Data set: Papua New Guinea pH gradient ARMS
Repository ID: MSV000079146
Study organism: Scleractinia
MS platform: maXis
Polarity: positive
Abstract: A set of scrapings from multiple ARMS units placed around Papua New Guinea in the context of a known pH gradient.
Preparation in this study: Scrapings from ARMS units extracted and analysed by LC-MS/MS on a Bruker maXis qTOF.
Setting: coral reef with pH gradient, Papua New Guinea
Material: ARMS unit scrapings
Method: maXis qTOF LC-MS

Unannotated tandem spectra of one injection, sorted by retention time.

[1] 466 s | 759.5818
Ion m/z | I(rel)
173.0753 | 64
173.1041 | 62
285.9286 | 65
290.9207 | 64
314.2147 | 58
334.9220 | 67
349.2068 | 59
350.2079 | 57
375.3015 | 58
420.2113 | 53
428.1772 | 56
430.1720 | 100
623.2642 | 58
668.7319 | 54
699.3994 | 58
714.3577 | 60
756.4777 | 64
757.4847 | 98

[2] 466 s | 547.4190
Ion m/z | I(rel)
127.0739 | 21
226.9483 | 18
237.0789 | 17
264.8803 | 19
278.2009 | 18
293.1799 | 42
311.1902 | 84
312.2002 | 28
318.2316 | 17
329.2002 | 66
330.1977 | 33
344.1818 | 22
357.1340 | 30
363.2054 | 21
452.6907 | 18
452.7924 | 24
545.4025 | 100
547.4124 | 44

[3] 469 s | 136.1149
Ion m/z | I(rel)
91.0537 | 5
95.0853 | 14
106.0643 | 19
109.0841 | 11
120.0808 | 39
121.0891 | 100
134.0969 | 32
136.1109 | 32

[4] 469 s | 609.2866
Ion m/z | I(rel)
158.9602 | 38
200.9504 | 72
207.2027 | 41
277.1773 | 39
288.9227 | 41
301.1811 | 45
307.2139 | 39
316.1630 | 41
336.9196 | 40
367.1853 | 49
368.2010 | 41
489.3017 | 85
531.2670 | 40
539.1366 | 41
591.2704 | 100
607.3120 | 41
607.3483 | 39
607.4076 | 44

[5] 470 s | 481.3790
Ion m/z | I(rel)
111.1156 | 95
113.0794 | 65
125.9349 | 88
149.0984 | 100
173.0914 | 81
210.9258 | 69
285.2666 | 71
304.1477 | 61
348.0407 | 61
349.2088 | 72
349.2596 | 73
395.3025 | 88
408.2431 | 60
413.1839 | 67
440.1943 | 71
442.2553 | 76
444.4176 | 72
445.8032 | 87

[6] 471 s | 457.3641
Ion m/z | I(rel)
142.9351 | 72
209.1347 | 98
242.7607 | 77
249.1591 | 100
264.2464 | 63
281.1804 | 70
313.2037 | 98
317.2461 | 67
320.1203 | 77
343.1789 | 72
343.1931 | 69
352.1555 | 88
373.3578 | 81
374.2775 | 70
378.1570 | 69
398.2440 | 78
439.3012 | 72
455.2572 | 89

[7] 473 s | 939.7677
Ion m/z | I(rel)
141.0730 | 8
210.1369 | 7
327.2124 | 7
328.2248 | 11
330.2290 | 9
345.2254 | 11
351.2701 | 8
476.1971 | 7
479.3597 | 7
481.3647 | 100
482.3689 | 41
499.3419 | 7
585.2802 | 8
650.6367 | 8
784.4452 | 8
863.4227 | 8
918.6044 | 7
936.4693 | 7

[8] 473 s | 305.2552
Ion m/z | I(rel)
105.0694 | 84
107.0840 | 69
109.1006 | 43
117.0694 | 73
119.0839 | 64
120.0898 | 33
121.1003 | 100
131.0836 | 35
133.0983 | 46
135.1151 | 58
144.0886 | 30
147.1146 | 42
149.0948 | 28
161.1309 | 67
177.1601 | 29
185.1337 | 28
189.1330 | 35
191.1803 | 30

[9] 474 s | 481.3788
Ion m/z | I(rel)
144.0671 | 27
173.0739 | 28
233.2273 | 25
280.1028 | 29
282.1182 | 29
327.2160 | 29
341.2342 | 21
343.1818 | 21
345.2332 | 22
349.2114 | 100
350.2152 | 46
353.2759 | 33
369.2075 | 27
408.2098 | 21
412.1977 | 25
437.2324 | 24
439.3209 | 37
479.3447 | 25

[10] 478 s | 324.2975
Ion m/z | I(rel)
91.0573 | 14
95.0501 | 19
103.0726 | 15
105.0662 | 15
107.0852 | 15
114.9537 | 18
121.1022 | 18
123.0791 | 16
123.1122 | 15
125.0631 | 18
142.0850 | 100
165.0491 | 17
168.0258 | 16
170.1141 | 17
181.1026 | 16
251.1926 | 16
281.1956 | 14
288.1816 | 15

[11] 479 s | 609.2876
Ion m/z | I(rel)
142.9417 | 19
200.9524 | 48
310.9225 | 18
324.7471 | 23
336.9284 | 20
393.1632 | 19
510.2023 | 18
531.2367 | 42
532.2415 | 40
541.2380 | 18
551.3039 | 19
559.2356 | 62
564.4800 | 18
591.2589 | 100
592.2620 | 29
606.3929 | 36
606.9062 | 30
607.2484 | 34

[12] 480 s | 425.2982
Ion m/z | I(rel)
128.0579 | 18
128.1119 | 70
133.0949 | 62
163.1106 | 50
169.0969 | 55
189.0145 | 22
203.1726 | 57
220.9285 | 48
248.9438 | 28
287.1231 | 45
287.1939 | 51
301.1294 | 91
315.1241 | 100
326.2037 | 48
356.2245 | 50
389.3159 | 38
395.1612 | 44
407.2757 | 31

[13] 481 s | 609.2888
Ion m/z | I(rel)
117.1014 | 13
148.9451 | 13
158.9641 | 22
200.9536 | 36
409.2924 | 14
486.2405 | 14
503.2640 | 14
531.2408 | 41
531.2979 | 17
549.2429 | 29
559.2318 | 18
560.2245 | 17
577.2596 | 15
579.2639 | 24
590.6419 | 14
591.2587 | 100
592.2615 | 28
593.2708 | 14

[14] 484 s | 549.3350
Ion m/z | I(rel)
119.0846 | 9
133.0588 | 10
135.0497 | 9
255.0520 | 10
262.9437 | 9
334.8893 | 8
343.1268 | 8
357.1299 | 100
358.1310 | 23
385.1469 | 9
413.1816 | 10
421.2304 | 11
435.2593 | 9
457.1352 | 11
479.2400 | 8
480.2599 | 9
481.2462 | 14
507.2809 | 9

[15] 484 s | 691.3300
Ion m/z | I(rel)
158.9631 | 99
200.9497 | 43
216.9240 | 65
226.9456 | 100
245.1780 | 47
288.9240 | 49
292.2284 | 51
310.9065 | 51
311.0960 | 56
352.9124 | 44
403.3061 | 53
450.1778 | 57
504.3208 | 51
553.8671 | 44
559.2995 | 61
623.2507 | 51
625.2566 | 45
689.4351 | 48

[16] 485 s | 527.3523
Ion m/z | I(rel)
144.0788 | 15
197.1002 | 12
220.9258 | 12
221.0827 | 18
256.8949 | 12
263.1334 | 12
274.9136 | 14
275.1261 | 33
276.1233 | 18
317.1385 | 100
318.1480 | 12
335.1495 | 48
336.1524 | 21
379.2203 | 12
459.2614 | 27
460.2812 | 14
494.2927 | 13
525.2974 | 12

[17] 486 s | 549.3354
Ion m/z | I(rel)
111.0395 | 4
233.0716 | 5
235.1301 | 5
242.9392 | 4
297.8584 | 5
339.1164 | 7
350.2067 | 5
357.1284 | 100
358.1349 | 16
359.1309 | 7
377.2305 | 5
411.1784 | 5
412.1749 | 5
414.1815 | 5
414.2989 | 4
421.2287 | 5
481.2475 | 15
547.3939 | 5

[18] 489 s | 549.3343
Ion m/z | I(rel)
115.0743 | 15
138.1259 | 10
143.0862 | 12
159.1216 | 11
196.1311 | 10
243.0595 | 12
247.2069 | 11
278.8900 | 12
311.1897 | 10
357.1272 | 100
383.1434 | 11
407.2189 | 11
411.1792 | 14
413.1805 | 11
461.2135 | 12
481.2557 | 13
482.2526 | 19
525.1744 | 11

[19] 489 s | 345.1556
Ion m/z | I(rel)
112.0240 | 14
113.0270 | 22
127.0328 | 13
129.0663 | 15
138.0320 | 26
142.0644 | 13
150.0928 | 15
152.0507 | 27
153.0585 | 100
154.0673 | 17
166.0690 | 18
178.0581 | 14
192.0818 | 20
221.1115 | 14
227.1718 | 14
233.0983 | 14
247.1255 | 13
302.1873 | 13

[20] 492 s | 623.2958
Ion m/z | I(rel)
200.9525 | 19
243.9481 | 16
248.1594 | 17
279.1098 | 16
351.2285 | 16
363.2454 | 17
483.2785 | 15
485.2318 | 18
503.3185 | 66
531.2448 | 21
533.2651 | 18
550.2386 | 17
563.2542 | 16
563.3486 | 27
590.1555 | 16
591.2607 | 63
592.2490 | 18
621.3905 | 100

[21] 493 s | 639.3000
Ion m/z | I(rel)
174.1451 | 8
249.0924 | 8
522.3123 | 8
537.2414 | 8
547.2324 | 9
548.2525 | 9
551.2649 | 8
552.2725 | 100
553.2792 | 43
554.2895 | 16
579.2726 | 25
580.2645 | 10
581.2463 | 17
582.2554 | 12
607.2685 | 20
608.2501 | 12
637.2968 | 8
637.3932 | 9

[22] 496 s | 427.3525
Ion m/z | I(rel)
109.0998 | 70
118.9127 | 73
137.1304 | 70
149.1268 | 66
160.9019 | 78
161.0938 | 100
188.1566 | 62
221.9385 | 60
232.0488 | 85
265.0381 | 67
279.1501 | 74
299.2408 | 70
301.2064 | 49
311.1414 | 86
331.2197 | 85
332.2151 | 58
343.2619 | 48
384.2126 | 63

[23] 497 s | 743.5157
Ion m/z | I(rel)
203.1012 | 84
204.1119 | 60
243.9347 | 71
321.1825 | 67
336.9242 | 64
387.2242 | 85
411.1472 | 63
472.8940 | 70
487.3937 | 63
502.3889 | 59
534.3712 | 62
543.1481 | 62
548.2529 | 74
607.4464 | 71
627.4295 | 70
637.3238 | 66
677.4573 | 85
741.4805 | 100

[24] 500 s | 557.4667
Ion m/z | I(rel)
149.1265 | 11
158.9612 | 13
173.0823 | 17
200.9510 | 28
227.1721 | 13
240.1519 | 14
264.1701 | 12
270.9838 | 13
279.1231 | 14
288.9166 | 26
301.2101 | 100
301.2558 | 19
302.2110 | 47
346.2139 | 17
515.3561 | 13
518.1974 | 12
547.3511 | 12
555.1592 | 17

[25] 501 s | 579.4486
Ion m/z | I(rel)
107.9676 | 16
133.1017 | 25
161.0885 | 14
203.1442 | 17
236.9367 | 17
251.1751 | 14
262.9294 | 16
267.1782 | 14
288.9166 | 16
301.2114 | 100
302.2093 | 23
326.2145 | 16
339.2137 | 15
420.2949 | 15
534.2443 | 22
559.5429 | 17
561.3003 | 14
577.3361 | 17

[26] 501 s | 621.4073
Ion m/z | I(rel)
107.9635 | 34
164.9189 | 100
198.1769 | 34
226.9455 | 31
231.0945 | 30
289.1516 | 55
292.2380 | 31
306.2680 | 31
336.9194 | 31
340.1858 | 34
341.3725 | 32
350.1839 | 37
503.3135 | 68
504.3242 | 37
529.3159 | 77
545.2348 | 33
619.2330 | 34
619.2621 | 75

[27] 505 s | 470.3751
Ion m/z | I(rel)
89.0135 | 11
133.0718 | 13
158.9561 | 7
171.0825 | 12
184.0755 | 10
209.0612 | 14
215.0661 | 12
318.1990 | 100
319.2012 | 21
320.2070 | 8
320.7770 | 9
321.2121 | 12
339.2209 | 13
343.1617 | 10
364.8819 | 8
372.9244 | 9
381.1479 | 8
431.1849 | 10

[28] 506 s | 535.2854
Ion m/z | I(rel)
99.0765 | 100
150.1272 | 91
193.0775 | 86
201.1607 | 73
337.2666 | 73
348.2983 | 92
434.2696 | 98
436.2480 | 83
486.4076 | 81
501.2051 | 72
504.3422 | 84
506.2794 | 72
507.2516 | 98
507.2964 | 95
508.3030 | 89
516.2338 | 89
516.3826 | 84
533.2535 | 100

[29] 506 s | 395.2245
Ion m/z | I(rel)
109.1101 | 5
232.0273 | 8
233.1868 | 14
253.0903 | 12
261.1384 | 10
327.1319 | 6
327.2268 | 100
328.0216 | 6
328.2317 | 16
339.1369 | 12
353.2895 | 13
377.1721 | 11
393.1581 | 13
393.2113 | 41
393.2923 | 12

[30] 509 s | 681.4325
Ion m/z | I(rel)
163.1114 | 63
187.1513 | 62
200.9472 | 64
210.0880 | 73
270.9590 | 63
310.1253 | 73
310.9354 | 62
311.1460 | 65
377.2473 | 67
431.9108 | 59
474.3794 | 59
510.3514 | 59
516.5613 | 69
527.3198 | 100
585.3286 | 59
611.3328 | 65
622.4100 | 81
659.6331 | 77

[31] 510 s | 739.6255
Ion m/z | I(rel)
158.9591 | 10
161.1294 | 11
200.9481 | 12
226.9482 | 18
265.9530 | 13
310.0334 | 13
336.9312 | 14
381.2952 | 100
382.2944 | 27
382.3623 | 10
382.9619 | 13
401.3023 | 12
597.1251 | 10
624.2570 | 11
660.8691 | 14
736.5098 | 10
736.5530 | 12
737.5526 | 10

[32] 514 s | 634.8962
Ion m/z | I(rel)
124.1248 | 22
153.0503 | 17
158.9608 | 20
200.9490 | 18
226.9479 | 100
227.9527 | 17
249.1008 | 16
276.1154 | 24
277.1747 | 15
319.9970 | 20
362.9306 | 21
387.2178 | 22
461.3509 | 20
497.3138 | 17
545.3276 | 21
593.3942 | 19
632.4218 | 17
632.4668 | 16

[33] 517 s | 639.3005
Ion m/z | I(rel)
200.9462 | 36
226.9460 | 54
399.8871 | 41
466.2369 | 56
503.2317 | 54
504.2481 | 37
535.2701 | 77
536.2689 | 39
537.3400 | 39
547.2441 | 42
552.2701 | 79
562.2559 | 37
579.2554 | 100
580.2557 | 44
591.4227 | 37
595.2909 | 93
621.2633 | 72
622.2820 | 50

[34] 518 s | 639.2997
Ion m/z | I(rel)
221.0790 | 54
294.2007 | 53
300.8949 | 56
315.2086 | 44
338.1037 | 44
452.2944 | 52
505.8937 | 60
517.3185 | 46
532.3228 | 45
550.0080 | 50
552.2713 | 69
554.2589 | 54
579.2568 | 75
580.2681 | 73
581.2574 | 61
600.4637 | 51
607.2715 | 46
621.2715 | 100

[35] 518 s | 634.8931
Ion m/z | I(rel)
158.9655 | 18
181.0423 | 17
204.0841 | 17
226.9496 | 100
227.9485 | 36
233.1470 | 18
289.1397 | 17
296.2592 | 20
314.8942 | 16
330.1803 | 16
334.1848 | 16
362.9228 | 20
369.8904 | 16
383.2994 | 17
432.8725 | 17
513.3132 | 17
517.3196 | 16
573.4402 | 19

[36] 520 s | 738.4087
Ion m/z | I(rel)
139.1410 | 80
157.1001 | 74
180.1041 | 66
218.9188 | 73
226.9501 | 79
228.9548 | 74
229.1024 | 80
259.2094 | 66
286.1671 | 69
378.9024 | 80
393.2968 | 100
469.1517 | 74
550.2662 | 91
601.4460 | 73
673.7314 | 94
685.4484 | 76
686.4366 | 74
735.4437 | 80

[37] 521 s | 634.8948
Ion m/z | I(rel)
142.9364 | 9
158.9606 | 26
200.9503 | 10
226.9469 | 100
227.9496 | 11
239.0798 | 11
243.9386 | 10
292.1085 | 11
304.9234 | 11
352.3098 | 13
362.9184 | 12
363.3022 | 11
365.0188 | 11
465.2232 | 12
497.3846 | 11
543.3308 | 10
566.4229 | 10
632.4416 | 11

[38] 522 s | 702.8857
Ion m/z | I(rel)
124.8931 | 9
125.0177 | 9
158.9676 | 23
159.9613 | 9
200.9574 | 10
226.9508 | 100
294.9427 | 11
360.9087 | 9
362.9214 | 17
363.2870 | 11
363.9312 | 10
400.9065 | 10
430.9155 | 10
440.8845 | 9
455.1731 | 13
597.4199 | 9
635.3228 | 9
636.4067 | 9

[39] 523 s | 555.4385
Ion m/z | I(rel)
131.0480 | 50
142.9390 | 36
159.9691 | 67
173.0511 | 41
200.9479 | 100
216.9248 | 64
227.9649 | 52
238.0964 | 61
238.9201 | 49
248.9409 | 55
263.9214 | 37
268.9240 | 42
282.8967 | 46
334.1417 | 46
335.2632 | 41
434.1247 | 46
531.3094 | 48
550.7560 | 37

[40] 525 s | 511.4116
Ion m/z | I(rel)
142.9393 | 56
174.9442 | 51
211.0638 | 39
226.9389 | 58
249.1550 | 87
256.2607 | 83
261.9985 | 49
280.2290 | 78
288.9141 | 62
315.8143 | 58
404.8146 | 56
421.2352 | 46
423.3333 | 62
445.2050 | 49
492.3481 | 49
508.6075 | 48
509.3304 | 35
509.4067 | 100

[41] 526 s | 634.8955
Ion m/z | I(rel)
158.9629 | 42
182.9331 | 16
226.9495 | 100
227.9654 | 13
228.9400 | 12
262.9238 | 12
283.0178 | 14
294.9377 | 24
301.2034 | 13
345.1974 | 16
353.2680 | 17
362.8635 | 14
384.2171 | 13
399.9760 | 12
513.3312 | 18
518.3168 | 15
598.4293 | 14
599.3990 | 14

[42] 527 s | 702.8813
Ion m/z | I(rel)
158.9615 | 13
169.0869 | 13
184.0787 | 20
226.9487 | 100
227.0256 | 21
249.1484 | 12
266.7388 | 15
294.9344 | 22
307.1280 | 14
346.8963 | 16
362.9283 | 16
363.9216 | 12
403.1700 | 13
476.8910 | 13
634.4925 | 14
659.2733 | 13
663.4138 | 13
695.4764 | 15

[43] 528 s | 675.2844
Ion m/z | I(rel)
135.1151 | 33
200.9510 | 100
243.9319 | 34
268.9410 | 35
294.9383 | 39
336.9298 | 59
362.9344 | 36
391.9041 | 29
407.1399 | 82
408.1295 | 29
409.1376 | 29
409.1899 | 34
576.8927 | 27
658.5789 | 28
660.7309 | 31
672.4927 | 40
672.6371 | 28
673.4130 | 30

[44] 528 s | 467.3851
Ion m/z | I(rel)
97.1065 | 92
129.9829 | 65
158.9678 | 77
164.0770 | 97
177.1292 | 74
197.9731 | 67
199.0821 | 24
220.9335 | 74
226.9465 | 62
232.2237 | 78
233.2864 | 32
251.1462 | 59
287.1429 | 69
329.2371 | 100
400.2734 | 51
401.2216 | 70
465.2410 | 40
465.3827 | 51

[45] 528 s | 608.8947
Ion m/z | I(rel)
158.9592 | 14
173.0789 | 13
200.9513 | 100
226.9528 | 24
227.9508 | 15
252.9693 | 11
311.2144 | 13
336.9288 | 39
341.2436 | 12
378.9133 | 13
391.3134 | 12
403.2613 | 14
409.2383 | 12
451.2166 | 15
474.3342 | 12
485.1271 | 14
541.2325 | 12
548.1720 | 14

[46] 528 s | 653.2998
Ion m/z | I(rel)
158.9678 | 16
226.9530 | 47
242.9212 | 13
243.9879 | 13
246.9470 | 13
321.2369 | 13
383.1170 | 14
402.2748 | 15
409.0662 | 27
411.0843 | 19
426.3391 | 17
541.1477 | 17
541.1764 | 21
545.8028 | 14
597.2278 | 100
598.2273 | 13
636.4437 | 14
650.4223 | 13

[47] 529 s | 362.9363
Ion m/z | I(rel)
90.9764 | 25
122.0944 | 15
140.9554 | 19
144.9290 | 12
158.9625 | 100
226.9483 | 30
228.1169 | 5
228.9503 | 13
293.1666 | 16
345.1697 | 11
357.8182 | 11
361.2389 | 35
361.2674 | 16

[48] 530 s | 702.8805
Ion m/z | I(rel)
191.9414 | 10
226.9513 | 100
252.8676 | 11
265.2183 | 14
362.8390 | 12
362.9324 | 17
385.2264 | 11
430.9333 | 14
437.3352 | 20
452.2183 | 12
498.8238 | 11
498.8949 | 10
535.3397 | 10
587.2101 | 11
599.8795 | 12
636.9749 | 12
637.2914 | 11
700.4392 | 10

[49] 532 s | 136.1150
Ion m/z | I(rel)
90.0515 | 18
91.0553 | 12
98.9561 | 5
105.0619 | 16
106.0665 | 34
107.0705 | 11
108.0819 | 15
118.0617 | 11
120.0807 | 78
120.9465 | 5
121.0871 | 100
121.1151 | 9
122.0891 | 33
122.1093 | 10
123.0612 | 8
124.0766 | 16
134.0968 | 15

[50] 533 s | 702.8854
Ion m/z | I(rel)
108.0860 | 19
131.0806 | 12
135.0033 | 14
158.9642 | 27
216.9186 | 12
218.9135 | 15
226.9499 | 100
294.1237 | 12
319.9842 | 12
362.9273 | 21
377.2858 | 14
396.1963 | 12
430.9081 | 20
505.8561 | 12
532.3441 | 16
625.5317 | 14
637.3268 | 13
645.5297 | 12

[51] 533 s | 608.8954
Ion m/z | I(rel)
135.0056 | 12
135.0542 | 12
158.9643 | 14
197.1006 | 11
200.9515 | 100
219.0431 | 9
226.9482 | 19
265.1103 | 12
265.9586 | 12
336.9228 | 21
362.9209 | 11
363.9491 | 10
437.3750 | 10
489.2800 | 10
505.4399 | 10
576.3876 | 9
579.2772 | 9
607.2874 | 16

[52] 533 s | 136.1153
Ion m/z | I(rel)
91.0531 | 10
93.0598 | 11
95.0846 | 10
103.0499 | 9
104.0503 | 13
105.0535 | 7
106.0659 | 12
116.0525 | 9
119.0713 | 12
120.0793 | 34
121.0875 | 100
121.9815 | 6
122.0886 | 27
134.0979 | 16

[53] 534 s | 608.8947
Ion m/z | I(rel)
158.9614 | 16
179.0666 | 14
200.1040 | 14
200.9478 | 100
201.9635 | 22
226.9482 | 37
263.1200 | 16
270.9746 | 14
336.9227 | 26
365.2936 | 14
379.9104 | 16
418.4171 | 16
436.0888 | 14
446.9069 | 16
472.9227 | 13
605.2762 | 18
606.2787 | 15
607.3911 | 16

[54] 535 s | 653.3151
Ion m/z | I(rel)
109.1019 | 8
158.9637 | 10
226.9493 | 19
403.2856 | 7
437.3943 | 7
480.2534 | 8
508.2954 | 9
561.2488 | 11
566.2863 | 100
566.3732 | 8
567.2910 | 31
593.2728 | 7
620.9189 | 8
621.2656 | 9
622.2750 | 8
650.4443 | 8
650.4736 | 11
651.2781 | 9

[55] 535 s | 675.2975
Ion m/z | I(rel)
149.0246 | 20
200.9497 | 100
226.9575 | 20
265.9590 | 30
268.9360 | 19
336.9231 | 28
371.2512 | 19
472.9091 | 32
523.1844 | 21
584.2354 | 21
586.2582 | 19
587.2720 | 72
588.2697 | 73
589.2791 | 21
602.2344 | 18
615.2703 | 29
643.2538 | 29
644.2681 | 31

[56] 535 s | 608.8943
Ion m/z | I(rel)
159.9666 | 16
200.9499 | 56
249.1576 | 16
265.9512 | 30
268.9386 | 16
336.9250 | 100
337.9301 | 14
404.9129 | 36
430.9170 | 16
433.4035 | 14
455.0294 | 17
472.9091 | 14
515.9081 | 15
565.2355 | 14
605.2840 | 14
606.2895 | 15
606.4440 | 15
607.2971 | 15

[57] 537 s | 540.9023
Ion m/z | I(rel)
149.0101 | 18
200.9519 | 100
201.9350 | 13
201.9548 | 13
226.9437 | 38
266.9759 | 12
268.9404 | 13
336.8466 | 15
336.9259 | 44
362.9235 | 13
378.9137 | 12
404.8979 | 15
405.3305 | 15
472.8944 | 22
476.2867 | 14
511.3166 | 13
538.3469 | 16
539.2570 | 14

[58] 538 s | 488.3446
Ion m/z | I(rel)
158.9607 | 52
166.9482 | 45
173.0720 | 41
189.0858 | 32
200.9480 | 42
201.9576 | 34
218.9068 | 34
226.9490 | 100
343.3060 | 34
344.1546 | 22
348.0497 | 34
349.2686 | 28
353.1625 | 33
355.0388 | 29
356.1797 | 29
445.2628 | 25
486.4473 | 45
486.7678 | 32

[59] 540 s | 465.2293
Ion m/z | I(rel)
140.9927 | 12
176.0122 | 9
194.9301 | 12
209.0795 | 15
280.8728 | 12
287.1683 | 9
289.1345 | 5
329.2396 | 100
330.2441 | 13
343.2262 | 11
347.2087 | 14
349.2811 | 10
424.2886 | 12
426.2299 | 14
427.2536 | 13
463.3301 | 16

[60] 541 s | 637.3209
Ion m/z | I(rel)
137.0599 | 15
158.9630 | 27
218.1104 | 16
226.9507 | 100
292.1542 | 13
329.2467 | 25
330.2354 | 22
362.9263 | 31
430.9144 | 20
433.8858 | 14
447.9184 | 16
498.8974 | 14
517.3281 | 20
545.2625 | 14
573.2575 | 16
605.2820 | 36
606.2944 | 22
634.1559 | 29

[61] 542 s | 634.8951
Ion m/z | I(rel)
106.9491 | 7
158.9655 | 8
195.0885 | 8
226.9518 | 100
228.9525 | 7
233.0785 | 7
255.0424 | 7
294.9362 | 11
421.3381 | 7
430.9067 | 12
497.3473 | 8
517.3607 | 15
573.2116 | 8
605.2733 | 11
606.3287 | 7
609.7394 | 7
632.4299 | 11
633.1479 | 11

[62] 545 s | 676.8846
Ion m/z | I(rel)
158.9621 | 17
226.9549 | 15
238.9028 | 14
265.9672 | 15
325.2071 | 14
336.9255 | 31
362.9292 | 15
395.8640 | 13
398.2395 | 13
400.3712 | 16
404.9092 | 100
405.9168 | 13
428.9588 | 20
469.9268 | 13
472.8335 | 17
472.9073 | 38
592.9518 | 13
651.8616 | 14

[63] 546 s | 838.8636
Ion m/z | I(rel)
106.9490 | 13
158.9658 | 21
174.9339 | 12
226.9470 | 32
247.1675 | 12
259.9218 | 12
294.9228 | 12
362.9258 | 66
369.3412 | 17
373.9453 | 12
375.3051 | 14
430.9188 | 100
498.8438 | 13
498.9052 | 24
566.8730 | 15
569.9027 | 12
634.8860 | 16
707.1466 | 12

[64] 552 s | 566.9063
Ion m/z | I(rel)
149.1317 | 8
158.9632 | 76
165.0841 | 10
176.9768 | 10
226.9495 | 100
227.9441 | 10
294.9488 | 12
360.3313 | 9
362.9276 | 10
393.9878 | 9
431.2727 | 10
509.2220 | 8
524.2916 | 9
538.2302 | 10
539.2435 | 9
563.3213 | 9
564.2766 | 11
565.2407 | 11

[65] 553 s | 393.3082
Ion m/z | I(rel)
73.9406 | 4
91.9745 | 4
109.1050 | 9
120.9033 | 6
132.9873 | 4
149.0217 | 100
149.1415 | 2
150.0243 | 19
160.8642 | 4
167.0387 | 6
233.0293 | 4
237.8573 | 2
281.1763 | 12
282.1845 | 4
283.1682 | 5
314.0905 | 5
376.1917 | 4
391.1292 | 6

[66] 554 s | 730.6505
Ion m/z | I(rel)
161.0864 | 10
200.9495 | 8
226.9477 | 24
320.8635 | 17
337.2124 | 8
359.2216 | 8
364.1800 | 10
371.1673 | 8
393.2950 | 100
394.3001 | 41
398.9136 | 10
413.2581 | 9
491.8665 | 8
508.8540 | 11
530.8791 | 8
610.8835 | 9
686.2231 | 8
729.0050 | 10

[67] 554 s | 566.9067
Ion m/z | I(rel)
133.1021 | 9
158.9626 | 52
173.0723 | 12
226.9497 | 100
227.9622 | 9
273.1873 | 8
294.9360 | 12
295.0180 | 8
313.2798 | 9
362.9355 | 12
413.2561 | 8
437.1910 | 8
479.2454 | 8
533.3306 | 14
538.2460 | 12
538.2829 | 10
564.2682 | 11
564.4557 | 10

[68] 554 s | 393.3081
Ion m/z | I(rel)
121.0264 | 12
148.9109 | 6
149.0223 | 100
149.1611 | 2
150.0240 | 10
151.0312 | 5
158.9598 | 7
167.0284 | 6
168.0356 | 12
179.1841 | 6
279.0677 | 4
281.1659 | 11
335.2241 | 8

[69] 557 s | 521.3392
Ion m/z | I(rel)
142.9336 | 100
158.9594 | 92
189.0182 | 53
193.1143 | 41
200.9500 | 53
209.1486 | 49
250.8736 | 34
261.1524 | 36
291.1924 | 41
451.3663 | 33
453.3812 | 41
476.3276 | 46
478.2972 | 32
510.4458 | 36
518.3540 | 29
519.2570 | 34
519.3649 | 68
519.4375 | 32

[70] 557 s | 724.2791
Ion m/z | I(rel)
94.9587 | 5
226.9474 | 8
336.9228 | 5
362.9154 | 5
472.9057 | 5
505.9276 | 4
521.3337 | 7
522.3214 | 5
683.2369 | 100
684.2348 | 42
685.2331 | 48
685.5048 | 4
686.2318 | 21
687.2559 | 6
701.2346 | 5
702.2258 | 4
704.2389 | 7
724.2692 | 4

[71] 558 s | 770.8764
Ion m/z | I(rel)
158.9618 | 23
226.9502 | 100
294.9408 | 28
295.9491 | 12
362.8525 | 12
362.9294 | 36
363.9262 | 12
370.2024 | 12
393.3372 | 11
394.2890 | 11
408.8574 | 11
430.9132 | 54
431.9195 | 17
454.1779 | 14
508.4285 | 12
564.5466 | 12
637.3154 | 12
768.5951 | 12

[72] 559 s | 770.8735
Ion m/z | I(rel)
158.9627 | 44
184.0763 | 12
206.0686 | 10
226.9489 | 100
252.8727 | 12
294.9362 | 33
361.1408 | 13
362.9277 | 68
382.9038 | 11
413.2516 | 19
430.9106 | 34
433.2780 | 12
498.8939 | 30
507.2084 | 11
566.8957 | 20
704.5185 | 11
767.4909 | 12
768.5063 | 13

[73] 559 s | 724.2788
Ion m/z | I(rel)
146.9792 | 16
168.0768 | 18
226.9537 | 30
244.9914 | 18
336.9284 | 13
360.1581 | 13
369.8959 | 15
434.8933 | 16
453.2160 | 13
540.8928 | 13
653.4630 | 14
680.8405 | 13
682.8030 | 15
683.2350 | 100
684.2314 | 35
685.2274 | 27
686.2408 | 13
721.4704 | 23

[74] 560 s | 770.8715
Ion m/z | I(rel)
158.9597 | 11
200.9475 | 9
226.9520 | 100
227.9572 | 17
280.9033 | 9
294.9363 | 17
362.8647 | 8
362.9288 | 36
363.9365 | 8
430.9161 | 35
432.9129 | 14
474.9437 | 8
498.9011 | 10
501.9970 | 14
566.9175 | 9
637.2850 | 9
751.8170 | 9
768.5417 | 9
